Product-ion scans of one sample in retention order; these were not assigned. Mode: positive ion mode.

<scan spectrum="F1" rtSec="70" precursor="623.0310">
<mz_array>113.0531 127.9988 281.0183 287.9380 309.9681 331.9532 332.9480 350.0607 351.9451 370.8220 401.8969 441.0417 451.4973 457.9827 465.2128 477.9788 478.0056 495.9782 497.4712 535.1014 540.0003 540.0466 541.0217 558.0149 584.7495 597.4836 621.3702 623.0372</mz_array>
<intensity_array>40 50 34 44 57 36 45 50 47 40 36 41 39 64 52 44 53 52 55 40 79 47 40 79 35 37 38 100</intensity_array>
</scan>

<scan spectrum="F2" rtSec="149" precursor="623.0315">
<mz_array>245.9388 291.9218 291.9524 323.2201 337.1652 367.8731 369.9233 375.2180 376.8485 397.8468 413.9813 421.7748 424.8953 436.7859 456.9839 459.1493 477.9886 478.9859 488.9692 540.0073 540.0515 547.8167 548.1796 554.0219 558.0153 558.0482 563.0933 623.0292</mz_array>
<intensity_array>60 48 45 46 33 40 47 25 28 43 25 60 30 50 48 46 38 30 55 100 34 29 55 35 31 25 28 89</intensity_array>
</scan>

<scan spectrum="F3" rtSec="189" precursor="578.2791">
<mz_array>119.0550 127.0897 136.0758 147.0486 155.0846 157.1398 171.0835 192.1213 196.0814 226.1185 231.0984 245.0925 256.1752 258.9186 275.2141 284.1259 295.2118 303.1712 328.1921 350.1651 358.1929 379.1247 394.2076 411.4897 445.9060 458.7405 499.0778 536.2611</mz_array>
<intensity_array>12 15 27 14 12 12 13 13 12 14 100 16 12 13 12 13 13 15 16 14 14 13 13 12 14 13 14 15</intensity_array>
</scan>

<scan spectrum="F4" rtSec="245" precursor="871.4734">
<mz_array>212.1319 213.0878 229.1212 229.1535 231.1721 298.1515 316.1530 326.1682 327.1811 401.2415 402.2360 429.2284 443.2498 444.2528 481.2987 508.2808 534.7569 555.2811 623.3310 640.2966 642.3155 674.8684 727.4891 736.3876 754.3851 755.4167 828.8701 871.4714</mz_array>
<intensity_array>10 18 13 11 25 11 19 17 10 20 11 12 100 14 10 11 17 16 10 13 13 11 12 12 12 12 13 46</intensity_array>
</scan>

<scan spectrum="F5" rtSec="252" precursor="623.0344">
<mz_array>133.0905 217.0937 269.0982 270.9208 289.9383 314.0128 337.1321 344.9509 350.9985 352.9601 353.9674 360.2421 369.3040 393.9736 398.8702 400.0183 403.8160 406.7051 415.9084 415.9866 461.7850 464.2573 475.9973 482.8653 488.2132 511.1077 520.0035 558.0056</mz_array>
<intensity_array>89 77 80 58 55 72 94 73 61 92 61 83 75 61 55 55 55 66 62 65 55 62 61 59 83 100 58 68</intensity_array>
</scan>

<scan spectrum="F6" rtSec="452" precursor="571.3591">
<mz_array>126.0521 149.0238 185.0085 221.0866 228.1408 242.9843 247.2040 268.1343 273.1425 279.1632 289.1742 291.1263 291.2301 293.1690 293.2125 294.1747 294.2563 297.0592 301.1423 301.1949 302.1459 307.2204 331.2169 333.2386 365.1031 453.2483 509.3977 568.3474</mz_array>
<intensity_array>9 33 9 11 11 10 12 15 9 9 10 10 9 10 33 10 9 10 100 9 20 9 9 10 11 9 10 11</intensity_array>
</scan>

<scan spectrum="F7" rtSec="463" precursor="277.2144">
<mz_array>81.0677 96.9239 100.0008 105.0381 105.0687 121.0268 123.9608 133.0815 135.0794 141.9782 148.8306 149.0243 150.0272 159.1121 161.1293 163.1161 169.9649 175.0664 192.1518 209.1060 222.0986 233.1975</mz_array>
<intensity_array>13 13 12 13 6 13 15 8 8 12 14 100 25 9 7 16 10 9 9 13 6 11</intensity_array>
</scan>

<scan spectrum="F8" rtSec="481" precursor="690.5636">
<mz_array>133.0838 158.9642 188.1526 228.0268 249.2177 264.8537 279.1591 284.8504 293.2584 319.2283 321.2100 321.2413 323.1846 343.0859 363.2426 367.3191 377.2640 390.2477 391.3007 392.3118 393.3169 403.2776 422.2448 480.2836 485.1838 485.2128 520.0768 520.2037</mz_array>
<intensity_array>14 8 11 12 9 11 9 12 10 9 8 14 9 11 8 9 10 8 8 100 21 9 9 12 9 10 9 9</intensity_array>
</scan>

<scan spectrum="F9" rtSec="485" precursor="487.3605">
<mz_array>81.0677 105.0361 125.0432 164.9184 170.0633 178.1225 180.0724 184.0768 185.0706 223.1098 237.1449 240.1265 242.0555 251.1197 255.1043 259.0659 276.1647 302.9845 310.1400 355.2234 357.2006 362.1730 365.2436 372.3398 374.1447 401.1924 427.3000 487.3625</mz_array>
<intensity_array>11 8 7 11 8 7 8 8 8 8 7 7 7 9 10 7 7 8 8 9 7 8 8 7 9 8 8 100</intensity_array>
</scan>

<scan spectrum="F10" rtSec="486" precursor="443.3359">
<mz_array>94.0763 97.0630 135.1187 151.0871 152.0709 159.1297 162.9462 192.1464 202.1090 210.9873 228.9523 241.1165 246.1084 249.1049 251.2050 255.1300 258.1455 264.2719 307.2660 308.2947 313.1792 344.2726 397.0034 399.2522 401.2684 409.1791 441.6773 443.3352</mz_array>
<intensity_array>10 8 13 9 9 12 9 10 9 8 11 10 10 9 8 14 10 8 9 8 8 10 8 8 9 9 9 100</intensity_array>
</scan>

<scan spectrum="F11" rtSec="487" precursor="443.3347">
<mz_array>111.0398 113.0555 119.0141 121.1006 138.9957 163.0884 179.1403 179.1855 205.0729 205.1868 215.0723 225.0502 230.1390 256.8857 283.1423 303.1822 305.1478 306.8725 307.1790 313.1793 324.3259 336.0973 341.2001 343.7935 401.1532 426.2289 441.3409 443.3353</mz_array>
<intensity_array>9 9 9 9 9 8 8 9 8 7 12 10 8 9 10 9 8 7 7 9 8 7 7 7 9 7 10 100</intensity_array>
</scan>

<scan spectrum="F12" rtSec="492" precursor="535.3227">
<mz_array>95.0755 107.0872 111.0416 141.0865 170.0632 181.0578 195.0084 201.1630 205.1066 224.0101 233.1001 235.1836 252.2737 264.2003 264.2725 265.2708 270.2506 271.1336 288.1405 294.1778 303.1469 326.3473 331.2311 335.1351 371.1399 428.8336 490.3062 535.3240</mz_array>
<intensity_array>10 13 11 11 12 12 11 11 14 11 11 15 21 15 21 12 12 11 11 12 11 12 14 12 11 11 15 100</intensity_array>
</scan>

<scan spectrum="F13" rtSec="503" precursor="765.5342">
<mz_array>109.1003 164.9339 184.0740 227.1393 253.1336 306.2946 323.1884 374.2411 375.2878 380.1322 383.0988 393.2852 397.0192 439.2535 441.2130 443.2829 462.2217 464.8023 466.5438 467.3298 467.6565 470.2823 577.5150 589.5286 625.5062 627.5272 628.5370 765.5322</mz_array>
<intensity_array>9 10 60 16 10 13 9 10 19 9 10 9 15 12 10 12 10 9 9 10 12 10 11 10 15 11 12 100</intensity_array>
</scan>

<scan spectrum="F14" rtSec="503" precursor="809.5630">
<mz_array>45.9077 130.0673 184.0737 185.0756 186.0781 195.0448 245.1458 270.9803 282.7242 295.1815 330.2122 337.3044 349.2499 364.2531 365.0350 367.1864 385.1246 385.2690 391.1869 393.2615 405.3241 411.1879 438.3291 449.2920 485.0964 691.9967 749.4998 750.5654</mz_array>
<intensity_array>7 7 100 6 6 7 7 7 10 7 7 6 6 6 6 6 6 7 6 6 7 6 6 6 6 6 7 8</intensity_array>
</scan>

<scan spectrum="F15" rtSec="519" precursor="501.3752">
<mz_array>121.0982 122.0143 164.9251 198.0544 207.0643 220.1211 257.1498 263.2321 270.2018 275.2472 293.2753 310.1294 315.0460 316.1690 331.1264 333.9247 345.1691 360.3821 362.1994 371.2091 387.1632 389.2216 395.2346 455.3072 477.2042 480.0003 499.2956 501.3743</mz_array>
<intensity_array>9 9 10 8 9 8 11 11 17 8 9 9 9 8 9 13 10 8 8 9 8 11 9 8 9 9 8 100</intensity_array>
</scan>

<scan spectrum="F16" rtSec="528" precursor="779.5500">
<mz_array>86.1030 124.9979 133.0857 146.9813 181.8077 184.0737 251.1701 277.1533 301.1293 360.2349 375.2836 389.3174 394.3183 413.3629 417.2964 440.2910 475.3171 545.6649 571.1834 576.5212 597.4894 600.4956 721.4720 722.4788 725.5660 757.6697 775.6028 779.5488</mz_array>
<intensity_array>10 16 18 30 10 66 9 9 10 9 9 12 10 10 9 10 13 9 9 12 19 10 10 14 10 9 12 100</intensity_array>
</scan>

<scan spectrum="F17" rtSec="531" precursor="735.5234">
<mz_array>86.0968 89.0531 104.1094 124.9964 132.0538 133.0883 164.0083 179.1206 184.0742 184.9786 185.0762 188.9467 283.1718 321.1791 324.1355 329.0172 344.2389 361.0388 370.2521 391.2925 396.2506 421.2973 424.1990 478.3553 575.3094 592.5405 599.4969 735.5215</mz_array>
<intensity_array>5 4 5 4 4 4 4 4 100 4 14 4 4 4 4 4 4 4 3 3 4 4 3 4 3 8 4 51</intensity_array>
</scan>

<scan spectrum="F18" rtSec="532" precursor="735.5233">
<mz_array>125.0054 133.1021 138.0503 148.0580 157.9833 184.0744 185.0744 186.0766 213.1059 261.2622 301.1708 313.2775 344.9846 350.2732 361.2696 364.3705 367.1989 368.3234 375.3338 389.9296 397.2685 415.3053 430.1153 495.4169 591.5378 648.3196 733.6738 735.5222</mz_array>
<intensity_array>5 5 4 5 6 100 10 7 4 4 4 4 4 4 4 4 5 5 4 5 4 4 4 4 9 4 5 53</intensity_array>
</scan>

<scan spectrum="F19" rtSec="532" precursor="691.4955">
<mz_array>90.0634 109.0649 121.0720 121.0895 139.1362 161.1142 184.0756 261.1433 306.9731 334.9754 355.2273 365.1297 367.2560 377.3112 379.2179 379.8918 388.3024 391.2771 393.2943 415.2904 417.2849 421.7956 551.4193 551.5037 553.2085 553.2599 688.5652 691.4971</mz_array>
<intensity_array>6 5 5 6 6 6 19 7 6 6 6 7 5 6 6 7 6 10 6 7 6 8 6 6 6 6 6 100</intensity_array>
</scan>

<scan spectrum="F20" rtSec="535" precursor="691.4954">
<mz_array>125.0008 166.9282 184.0723 186.0778 203.0705 229.0211 239.0894 239.2431 271.3333 294.2119 309.8737 313.1716 324.7728 329.2732 335.2213 337.1176 363.2954 375.2880 378.2697 388.6937 391.2871 403.2770 459.3110 474.8315 551.5008 684.3251 689.4565 691.4975</mz_array>
<intensity_array>6 6 29 5 5 5 5 5 4 5 5 5 4 5 8 6 5 6 4 5 7 6 5 5 9 5 5 100</intensity_array>
</scan>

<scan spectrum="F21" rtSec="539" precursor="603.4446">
<mz_array>83.1063 121.1069 125.1009 133.0929 159.0293 161.0107 161.1368 184.0732 189.1135 207.1186 208.0017 237.1051 239.1295 262.9451 287.3112 304.2625 305.2480 307.2621 313.8405 325.2388 327.2063 332.2557 333.2922 348.1854 387.2570 391.2533 601.2898 603.4449</mz_array>
<intensity_array>11 8 11 7 8 8 7 15 7 8 8 9 9 7 8 7 10 8 8 8 8 11 7 8 8 9 7 100</intensity_array>
</scan>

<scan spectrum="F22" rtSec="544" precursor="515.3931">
<mz_array>80.9460 86.0937 97.0981 113.0976 121.0654 137.0431 149.0803 151.0747 154.0948 156.1546 165.1108 168.0654 171.0394 203.0905 207.1129 209.1001 229.8191 230.1175 232.1119 264.2618 271.1010 273.0584 274.2817 293.1765 305.2097 319.2265 415.3536 515.3916</mz_array>
<intensity_array>13 11 16 13 11 14 12 12 12 14 12 15 11 15 15 13 11 11 14 11 13 11 11 14 13 13 14 100</intensity_array>
</scan>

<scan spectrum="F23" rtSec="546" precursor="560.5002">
<mz_array>124.0802 141.1667 142.9365 178.9802 184.0752 184.8866 192.9182 258.2791 260.2315 293.2102 294.2050 303.2783 306.2661 363.2476 385.2721 387.2801 427.3076 430.2011 435.2955 453.1672 479.3206 480.4179 485.2530 499.3242 512.3037 554.2834 558.6442 560.5018</mz_array>
<intensity_array>7 8 8 8 11 7 8 8 7 7 8 7 7 8 7 7 9 7 7 8 7 7 8 7 9 8 9 100</intensity_array>
</scan>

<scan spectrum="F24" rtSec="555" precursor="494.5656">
<mz_array>98.0643 101.0572 101.0732 118.0834 121.0174 121.0677 128.0913 183.0805 184.0704 212.0454 229.0366 236.1056 242.2861 243.2913 245.1614 245.2765 246.1583 255.2919 267.1102 270.2870 329.0466 339.2428 350.2660 361.2622 387.8171 401.3401 491.3949 494.5652</mz_array>
<intensity_array>7 7 7 7 8 7 9 7 7 8 8 7 8 7 7 8 8 7 7 7 8 6 7 7 8 7 8 100</intensity_array>
</scan>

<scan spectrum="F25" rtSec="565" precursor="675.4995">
<mz_array>125.8981 161.0636 180.1177 259.0850 260.1579 264.2715 265.1415 275.2009 277.2128 283.1284 291.1548 297.2200 323.1772 337.1178 339.1866 347.2772 348.3003 349.2321 350.2432 352.1094 379.2887 381.2212 410.2246 410.4582 436.1091 477.2691 672.4746 675.4996</mz_array>
<intensity_array>12 13 13 14 15 14 13 14 12 12 12 12 15 13 14 12 13 12 12 12 13 12 15 15 13 12 13 100</intensity_array>
</scan>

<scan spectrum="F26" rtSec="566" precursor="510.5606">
<mz_array>106.0817 109.0234 125.0943 130.0672 140.0685 147.0723 177.0021 177.0814 184.0738 204.0775 205.1210 234.0360 254.2859 268.1765 281.1319 282.3149 284.2668 286.3091 303.9853 307.2238 313.2141 315.1025 374.2447 378.2585 405.2958 508.5389 508.5788 510.5647</mz_array>
<intensity_array>11 11 12 16 15 11 12 16 11 11 12 12 11 12 12 17 11 23 13 13 14 11 12 11 12 14 42 100</intensity_array>
</scan>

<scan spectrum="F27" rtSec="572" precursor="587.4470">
<mz_array>90.0615 97.1001 101.0731 165.1159 167.1083 184.0676 187.0990 193.1644 225.2319 237.1175 257.0480 260.0652 260.1710 286.3083 292.1905 333.2750 408.3791 448.4117 478.3341 491.5533 497.4720 499.4513 546.3945 583.9047 585.3832 585.4318 585.8998 587.4500</mz_array>
<intensity_array>14 15 11 14 11 12 12 17 12 12 11 11 11 12 13 15 11 11 15 12 12 12 12 17 13 14 11 100</intensity_array>
</scan>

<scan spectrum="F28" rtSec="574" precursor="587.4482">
<mz_array>101.0731 103.0552 124.0914 131.0871 166.0974 177.1132 192.1077 217.1585 252.2740 291.0024 291.1890 306.2492 332.0641 337.1764 340.1210 347.2940 350.2063 358.2910 387.2807 391.1631 417.3250 461.3971 467.2179 500.0244 539.4655 541.3508 541.4849 587.4474</mz_array>
<intensity_array>10 8 8 10 12 8 9 8 10 9 8 9 9 8 10 11 8 11 8 10 9 9 9 9 8 8 11 100</intensity_array>
</scan>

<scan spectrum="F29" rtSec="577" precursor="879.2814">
<mz_array>82.0732 123.1192 155.8197 172.1175 209.0947 268.0148 284.0017 285.0083 286.0361 290.9959 303.9980 304.9464 305.9829 306.9874 338.2872 425.4166 468.1855 471.1057 471.3047 472.1076 473.1032 474.1056 475.1034 507.2918 577.5153 689.3641 690.6368 782.5734</mz_array>
<intensity_array>5 4 4 8 5 6 5 5 5 4 6 5 10 4 4 4 4 100 5 34 55 12 9 4 5 4 4 5</intensity_array>
</scan>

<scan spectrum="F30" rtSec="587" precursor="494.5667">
<mz_array>79.0597 95.0823 97.1021 101.0702 125.0832 148.1160 169.0668 171.0811 175.1558 178.8927 195.0744 221.1534 241.1102 254.2923 257.1531 257.8612 264.1134 270.3260 275.1451 305.1509 310.9036 380.3607 405.3679 459.8143 466.9214 476.4881 492.4791 494.5657</mz_array>
<intensity_array>5 4 5 8 5 4 5 5 5 4 5 5 6 5 5 6 4 4 5 5 4 5 5 4 4 4 5 100</intensity_array>
</scan>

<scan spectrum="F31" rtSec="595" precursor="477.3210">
<mz_array>98.0328 108.0894 116.0552 125.0610 126.0678 151.0724 153.0529 157.1125 171.0635 172.1149 180.0325 194.1270 207.1388 214.2537 228.2371 252.0531 256.2642 256.2932 275.2539 278.2930 362.8544 365.1884 367.2028 430.3834 431.3365 475.3274 475.3672 477.3213</mz_array>
<intensity_array>26 34 31 37 38 30 47 27 26 26 27 29 27 33 89 30 100 72 27 28 26 53 26 33 30 42 66 53</intensity_array>
</scan>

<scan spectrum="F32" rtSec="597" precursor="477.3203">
<mz_array>81.0695 84.0805 95.0892 97.0845 112.1232 125.0648 149.1354 153.0529 159.1196 165.1134 171.0645 172.1148 207.1045 256.2645 277.1866 283.2236 284.2889 294.3248 305.1649 350.2770 365.1983 386.3738 417.3008 429.2954 429.3723 475.3113 475.3710 477.3268</mz_array>
<intensity_array>40 35 39 29 31 34 40 100 32 48 41 31 32 46 31 35 60 35 40 31 35 35 36 36 32 38 70 91</intensity_array>
</scan>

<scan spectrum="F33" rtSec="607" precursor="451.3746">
<mz_array>83.0592 156.1794 175.0846 183.1017 211.1111 212.2390 213.0912 226.2545 227.1748 230.2441 242.2812 253.2597 254.2469 322.2185 332.2702 333.6739 350.1426 369.3041 406.3686 417.3692 417.4748 433.3032 436.4842 436.5126 437.2388 449.2042 449.3123 449.3440</mz_array>
<intensity_array>54 52 54 45 46 46 45 75 46 50 53 78 59 56 46 54 54 49 53 49 66 50 100 62 50 55 74 85</intensity_array>
</scan>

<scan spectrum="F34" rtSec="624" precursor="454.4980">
<mz_array>95.0833 101.0704 109.1002 111.0690 111.1151 123.0771 161.1419 196.0064 198.2175 205.1722 226.2520 227.2529 230.2653 240.1573 253.2567 254.2478 254.2853 255.3075 265.1746 286.3041 345.3168 413.3468 419.3756 436.4846 437.4968 452.4867 452.5189 454.4996</mz_array>
<intensity_array>8 9 9 10 9 10 10 10 15 9 13 10 9 10 8 18 12 10 9 10 9 9 8 12 13 14 8 100</intensity_array>
</scan>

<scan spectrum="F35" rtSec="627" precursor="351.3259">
<mz_array>81.0713 97.0277 109.1031 116.1066 125.0033 131.0713 148.0871 148.1185 150.0627 165.1024 173.1021 184.0701 213.9397 216.9770 217.0971 221.1843 240.0929 250.1633 254.1340 264.2675 284.1665 284.2963 291.1654 293.2823 305.2101 305.2449 333.1554 335.2776</mz_array>
<intensity_array>28 26 35 36 26 27 23 37 36 32 29 68 25 23 25 26 26 25 26 38 24 100 23 28 29 25 24 23</intensity_array>
</scan>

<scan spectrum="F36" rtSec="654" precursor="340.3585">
<mz_array>95.0853 97.0668 102.0928 113.0997 138.0573 139.1080 146.0620 175.1110 176.0328 177.1634 182.0061 186.0508 195.0891 199.1075 224.0996 233.1519 241.2799 245.1300 246.7416 254.0640 265.0671 268.1602 279.2686 284.2969 293.1493 296.1591 297.3332 340.3546</mz_array>
<intensity_array>12 12 13 17 15 16 13 12 11 12 15 9 11 9 19 10 14 11 9 17 12 11 11 10 14 11 13 100</intensity_array>
</scan>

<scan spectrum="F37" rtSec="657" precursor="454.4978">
<mz_array>97.1000 121.0982 123.0462 137.0105 187.1450 191.1417 193.1780 199.2197 202.2151 206.1499 210.1908 217.1964 221.1248 226.2542 230.2462 240.2342 254.2870 255.2933 256.2961 258.2819 270.3160 271.2777 283.2856 389.3917 436.4861 438.5325 452.4889 454.4997</mz_array>
<intensity_array>16 18 18 17 14 15 16 19 17 16 15 16 18 18 21 17 45 15 20 39 15 20 18 17 40 17 35 100</intensity_array>
</scan>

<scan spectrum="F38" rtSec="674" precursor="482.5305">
<mz_array>98.9837 106.0715 121.1004 137.0944 140.1438 151.1090 172.1174 175.1426 226.2516 230.2473 242.2856 254.2853 255.2885 257.3061 282.3178 293.2072 301.2225 302.3033 349.3437 382.2198 392.2331 416.1766 436.4830 447.4200 464.5229 465.5157 480.5494 482.5288</mz_array>
<intensity_array>8 8 10 9 8 8 14 8 8 10 10 34 17 8 14 10 8 8 8 8 9 8 10 9 15 18 47 100</intensity_array>
</scan>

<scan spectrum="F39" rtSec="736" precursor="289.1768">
<mz_array>88.0785 106.0653 124.0859 135.0815 136.0443 141.0630 142.0776 146.0602 147.0461 148.1110 164.1508 166.0767 166.0983 175.0653 176.0459 180.1443 186.0549 187.1450 188.0668 200.1353 203.1442 204.1398 213.1086 226.0677 235.2080 244.1039 287.1831 287.2471</mz_array>
<intensity_array>55 58 84 49 46 53 54 51 48 53 48 64 100 84 50 52 55 51 53 56 68 63 51 56 58 60 69 47</intensity_array>
</scan>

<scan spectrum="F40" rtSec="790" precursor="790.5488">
<mz_array>86.1030 146.9788 164.0078 175.0426 184.0738 185.0754 225.2676 265.2614 311.3033 313.0487 337.2764 339.2856 341.2984 418.8938 503.9702 522.5910 605.5554 606.5515 607.5615 616.1199 647.5975 649.5197 650.5052 651.6997 747.4972 787.5928 787.6553 788.6545</mz_array>
<intensity_array>8 6 7 7 100 13 8 6 6 6 6 6 6 6 6 7 44 24 16 6 10 10 7 7 8 13 8 8</intensity_array>
</scan>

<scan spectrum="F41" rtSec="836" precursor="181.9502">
<mz_array>89.9068 97.9225 97.9696 100.9073 100.9332 100.9472 101.0731 105.0605 109.1064 111.9716 113.9639 114.9869 115.9844 116.9756 117.9796 118.9228 118.9423 126.9800 128.9452 132.9324 136.9501 141.9580 143.9866 152.9004 154.9201 158.9315 159.9682 179.9283</mz_array>
<intensity_array>6 8 100 7 9 8 8 8 10 10 13 8 11 7 7 10 12 8 8 6 8 11 10 7 7 7 14 8</intensity_array>
</scan>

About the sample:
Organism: Pseudomonas aeruginosa
MS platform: maXis
Treatment: no bicarbonate (control)
Strain: PACF08
Title: Bicarbonate and Pseudomonas 3D
Keywords: 3D Microbial culture
Repository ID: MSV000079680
